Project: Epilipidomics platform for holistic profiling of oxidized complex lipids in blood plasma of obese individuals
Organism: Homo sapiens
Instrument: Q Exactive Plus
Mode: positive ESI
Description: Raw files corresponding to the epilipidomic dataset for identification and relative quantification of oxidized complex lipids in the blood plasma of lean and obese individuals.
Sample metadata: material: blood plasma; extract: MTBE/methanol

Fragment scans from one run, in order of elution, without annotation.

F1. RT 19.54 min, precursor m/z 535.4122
57.0707	771
82.9452	582
83.0591	645
167.0670	999
227.8335	619
263.8116	612

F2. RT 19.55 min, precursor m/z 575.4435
54.4270	53
61.7264	58
71.3039	999
96.3460	53
97.7034	106
97.7096	129
107.9677	55
116.6176	58
260.7160	63
427.5592	61
427.9959	58

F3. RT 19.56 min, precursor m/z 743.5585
55.0023	18
60.0816	85
71.0736	22
75.9419	21
86.0970	282
87.1003	43
120.9745	19
124.9998	176
184.0731	999
185.0764	123
207.0959	20
227.8762	27
424.1562	20

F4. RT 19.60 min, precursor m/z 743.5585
56.9020	31
57.9748	29
60.0817	86
71.0736	30
78.9708	27
86.0970	326
124.9997	192
184.0731	999
185.0765	127
198.9243	29
227.8721	80
355.2246	30
372.9817	30
728.0898	32
736.2113	32

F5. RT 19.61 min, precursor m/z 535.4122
50.9004	325
55.0187	999
74.0444	301
91.0021	354
145.0128	360
244.9224	335
275.1821	290
373.3221	345
399.1754	306

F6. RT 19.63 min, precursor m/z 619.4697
126.9586	876
228.0163	767
398.7077	874
434.8821	999
516.0015	899

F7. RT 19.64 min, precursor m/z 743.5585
56.0499	32
60.0816	45
67.0551	38
71.0737	46
77.0667	34
86.0970	288
124.9999	154
133.0094	41
184.0731	999
185.0764	114
739.1749	40

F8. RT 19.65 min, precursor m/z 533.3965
55.0187	999
56.0221	129
57.0707	109
61.0115	24
71.0864	54
73.0291	93
85.1019	34
87.0272	16
89.0061	546
90.0095	48
105.0008	26
115.0213	297
116.0247	47
133.0317	16
143.0161	725
144.0197	181
161.0266	41
179.1067	17
205.1521	16
263.1635	284
281.1743	38
294.1123	17

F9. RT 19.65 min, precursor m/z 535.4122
55.0187	999
57.0707	358
63.9379	294
117.0172	399
145.0118	385
167.0674	345

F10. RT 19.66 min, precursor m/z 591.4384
57.0708	709
67.0549	506
69.0708	970
71.0865	559
81.0705	674
93.0700	370
95.0859	999
97.1014	542
123.1171	421
176.8231	373
210.1734	397
488.3888	407
516.9035	389

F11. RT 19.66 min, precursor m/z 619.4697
180.2237	979
270.7682	907
438.7278	913
557.7224	999

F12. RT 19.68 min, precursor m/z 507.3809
57.0707	999
92.9759	628
107.8619	627
143.0704	595
149.0549	610

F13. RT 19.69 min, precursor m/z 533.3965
51.0162	21
55.0187	999
56.0220	129
57.0706	157
71.0862	47
73.0290	108
89.0060	519
115.0214	255
116.0245	67
143.0160	655
144.0194	145
161.0263	28
179.1056	34
229.9697	26
248.1401	67
263.1636	519
281.1738	72
423.1831	23

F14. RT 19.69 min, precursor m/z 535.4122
55.0187	999
57.0708	227
91.0018	267
98.0712	213
117.0163	291
145.0117	542
192.9974	243
214.0379	225
433.5246	284

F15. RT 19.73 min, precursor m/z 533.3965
55.0187	999
56.0220	111
57.0706	144
61.0114	26
71.0864	41
73.0292	107
85.1018	49
89.0061	479
90.0095	50
95.0854	27
115.0216	237
116.0249	42
143.0159	705
144.0193	183
248.1410	57
263.1637	385
281.1745	60
283.7910	23

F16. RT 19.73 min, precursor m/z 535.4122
55.0187	999
57.0706	601
71.0862	686
86.9877	544
99.0637	606
141.9637	563
210.1446	634
225.0519	509
264.1674	734
328.1279	722
386.7431	648

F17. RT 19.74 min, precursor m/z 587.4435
52.5605	46
57.8603	53
68.5620	45
71.3058	999
71.7192	56
89.0599	53
97.7030	117
97.7094	118
105.5176	52
133.1902	46
206.3206	47
293.3450	52

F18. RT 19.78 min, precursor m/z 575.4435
53.1272	59
66.5668	57
71.3091	999
72.1133	50
95.7342	56
97.7050	249
111.5031	61
182.6873	60

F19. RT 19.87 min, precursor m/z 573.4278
67.0553	622
69.0707	823
81.0704	892
95.0861	999
121.1005	607
125.9474	599
192.0693	534
259.7516	615
434.1031	743

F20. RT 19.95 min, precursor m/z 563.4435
57.0708	720
71.0857	552
81.0708	633
91.0578	934
95.0859	789
109.1007	768
195.0984	748
209.1169	999
237.1115	561
483.7663	494

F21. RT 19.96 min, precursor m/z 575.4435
57.0708	709
150.8782	999
206.0871	890
352.7537	790
507.6984	832
568.4805	798

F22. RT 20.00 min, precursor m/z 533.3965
55.0187	686
57.0707	222
89.0060	424
92.9958	248
96.1223	227
143.0162	322
263.1639	999
279.0430	248
282.3441	254
398.3374	238
469.4741	234

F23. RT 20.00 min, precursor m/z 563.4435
57.0707	817
69.0707	999
78.9675	395
91.0579	489
92.8985	472
95.0862	882
97.1239	426
104.0589	384
109.1011	592
145.1926	465
209.1169	649
220.9131	497
471.6945	423
512.3536	427
526.5317	411
545.3401	557

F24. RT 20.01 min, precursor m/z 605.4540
55.0551	596
57.0706	707
69.0706	999
71.0863	395
81.0704	529
83.0861	524
95.0860	663
109.1017	720

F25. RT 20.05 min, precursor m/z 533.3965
52.0586	260
55.0187	947
57.0707	677
69.0703	239
80.9332	273
89.0061	378
135.0286	314
143.0163	385
263.1632	999
358.9709	323

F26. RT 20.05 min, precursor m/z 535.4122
57.0708	999
246.0760	827
294.7044	883
370.4518	849
378.1140	739
472.6511	749

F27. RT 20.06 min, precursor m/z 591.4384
69.0707	857
87.1169	843
89.0600	919
90.9183	730
95.0858	999
96.9986	822
117.8441	756
309.3213	797

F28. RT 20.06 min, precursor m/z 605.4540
57.0709	479
59.0032	344
67.0552	679
69.0707	999
71.0862	656
81.0704	727
83.0863	566
95.0860	859
109.1015	563
142.0376	412
417.9458	416
459.9702	463
532.7681	515

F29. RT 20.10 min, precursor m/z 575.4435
57.0708	999
81.0704	890
97.1009	648
103.0595	476
140.8957	645
389.6536	628

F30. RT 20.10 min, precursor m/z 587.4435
53.9089	948
110.0569	999
161.1783	945
168.9285	954
284.0268	901

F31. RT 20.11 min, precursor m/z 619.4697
71.9399	838
120.9492	751
161.8290	914
508.7870	999

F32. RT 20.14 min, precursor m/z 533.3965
55.0187	999
57.0706	359
89.0059	360
89.0598	314
113.9765	287
115.0213	420
143.0162	546
186.2256	282
263.1637	787
484.3895	261

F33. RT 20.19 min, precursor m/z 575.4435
51.7270	59
52.1881	52
60.4934	57
71.3078	141
71.3119	999
71.7185	55
72.6899	53
74.3899	55
75.3844	52
81.0700	111
95.0860	97
97.7038	140
97.7098	122
145.2521	58
264.4668	61
411.0353	64

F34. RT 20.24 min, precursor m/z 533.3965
55.0187	615
56.9552	287
57.0708	386
73.0291	307
77.9264	358
89.0598	528
113.0224	292
143.0161	533
263.1635	999
330.1016	325
387.0196	311

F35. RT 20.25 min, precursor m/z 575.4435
61.9696	565
69.0704	694
71.0861	523
93.0701	814
95.0859	874
117.0475	494
147.1165	999
150.8564	616
207.1025	544
209.1456	514

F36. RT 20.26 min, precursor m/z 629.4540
61.9625	830
73.0143	753
78.0810	898
201.0311	850
388.0678	999
540.8402	976

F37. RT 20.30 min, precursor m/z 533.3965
55.0187	574
57.0707	358
59.9805	293
67.0399	315
89.0062	366
89.0602	378
143.0157	739
263.1643	999

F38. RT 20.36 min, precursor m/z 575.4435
57.0707	649
71.0860	512
81.0704	999
95.0860	839
97.1010	551
149.8927	476
252.9304	480
380.7143	593
393.2176	525
502.1462	678

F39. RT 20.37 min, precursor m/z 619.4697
53.9628	462
93.0588	553
99.8545	538
215.1546	505
251.1248	999
283.2624	808
284.2640	595

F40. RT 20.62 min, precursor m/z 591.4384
69.0932	584
89.0602	999
90.0621	623
186.1753	813
194.0124	631
216.9764	671
432.6702	808

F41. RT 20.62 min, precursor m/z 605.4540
55.0552	648
69.0706	894
81.0707	878
95.0857	783
103.8831	603
120.9604	562
207.9574	666
237.1091	999

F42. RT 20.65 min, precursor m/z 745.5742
57.0706	11
60.0815	65
69.0706	10
71.0737	17
81.0704	14
83.0859	11
86.0970	268
87.1003	14
95.0857	12
98.9845	11
104.1073	15
124.9998	185
184.0731	999
185.0769	66
377.2256	12

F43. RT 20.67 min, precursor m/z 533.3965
55.0186	704
69.0054	411
143.0162	580
263.1641	999

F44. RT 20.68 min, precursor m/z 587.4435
69.0703	889
82.8995	841
84.9093	891
95.0860	999

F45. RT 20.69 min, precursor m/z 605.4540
57.0708	646
95.0864	770
98.8839	467
193.9572	528
237.1099	999
305.0538	525
451.3495	585

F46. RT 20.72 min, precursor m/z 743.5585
56.9133	32
57.0707	59
68.0848	33
71.0863	65
81.0707	41
95.0861	75
161.1327	49
179.0678	43
227.7444	78
357.2036	131
375.2133	999
553.0763	37
743.5541	168

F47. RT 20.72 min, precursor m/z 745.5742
60.0815	64
71.0736	32
81.0704	18
83.0855	18
86.0968	268
95.0858	33
104.1071	21
124.9999	153
132.1279	15
151.8233	15
167.8841	15
184.0730	999
185.0762	71
201.9211	15
227.7479	24
251.0185	15
346.8366	17
376.2159	30
377.2262	37

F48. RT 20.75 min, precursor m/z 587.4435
62.9215	779
174.7986	714
219.0996	999
279.9720	710

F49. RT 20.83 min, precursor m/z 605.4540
57.0707	999
69.0708	632
109.1012	527
110.0361	380
113.9575	450
209.0720	445
285.2659	406
306.9071	410
327.3061	519
413.7077	512

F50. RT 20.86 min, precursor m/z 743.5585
60.9489	28
64.9624	34
69.0704	29
81.0706	29
86.0970	28
95.0860	49
109.1017	36
121.1418	27
135.1163	31
147.1162	64
161.1325	30
179.0668	34
197.1743	28
227.7578	52
357.2029	116
375.2133	999
385.0278	28
697.3917	32
743.5551	185

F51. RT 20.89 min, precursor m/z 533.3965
55.0188	999
57.0707	507
73.0290	403
107.0487	483
143.0156	529
184.8742	358
263.1646	887
348.4000	534
433.1550	385

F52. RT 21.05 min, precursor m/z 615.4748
89.0603	999
93.0699	603
306.0916	577
312.0226	643
397.1785	667
518.8611	558
542.4771	563

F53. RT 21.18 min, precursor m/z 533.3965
55.0187	273
57.0708	999
263.1632	495
426.0941	239
500.5343	270

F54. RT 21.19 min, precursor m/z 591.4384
89.0601	864
153.8912	789
177.9588	999
301.3688	901

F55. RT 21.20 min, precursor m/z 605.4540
52.0353	767
55.0634	743
57.0706	999
71.0867	668
158.0574	783
165.8634	742
224.0811	717
237.1093	921
301.9299	779
509.4081	893
522.0900	893

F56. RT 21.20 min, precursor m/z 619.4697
55.0550	485
67.0549	740
69.0704	545
81.0705	594
83.0858	438
85.1016	452
95.0855	999
277.7628	449
501.8080	514

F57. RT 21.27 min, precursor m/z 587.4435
77.0108	711
90.9281	696
142.9917	838
222.7793	759
451.4526	999

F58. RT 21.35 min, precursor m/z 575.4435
55.0550	386
67.0549	664
71.0860	560
73.0291	398
81.0703	942
95.0860	999
109.1017	394
181.9949	402
345.3788	432
353.7507	535

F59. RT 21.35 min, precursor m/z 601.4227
57.0706	558
67.0550	727
69.0703	429
81.0703	690
82.0684	302
93.0704	342
95.0861	999
326.0797	289
359.4271	284
596.7416	359

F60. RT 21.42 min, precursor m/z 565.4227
57.0707	48
61.0768	30
95.0861	28
210.2113	25
281.2956	155
282.2786	999
282.3035	18
309.3253	142
310.3098	884
327.3360	51
479.9761	28

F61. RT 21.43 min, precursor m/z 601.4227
57.0710	525
67.0548	572
69.0708	483
89.0603	492
93.0703	562
95.0860	603
109.1008	348
164.9019	353
233.1145	999
292.2151	385
507.5159	456
582.2310	386

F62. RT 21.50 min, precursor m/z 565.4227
57.0707	42
61.0767	22
71.0862	20
81.0704	12
281.2944	142
282.2786	999
299.3044	52
309.3257	139
310.3099	887
310.3387	13
327.3359	24
380.7542	11

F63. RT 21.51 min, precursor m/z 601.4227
69.0707	883
81.0706	690
86.0447	441
89.0604	943
95.0861	999
109.1017	542
233.1156	590
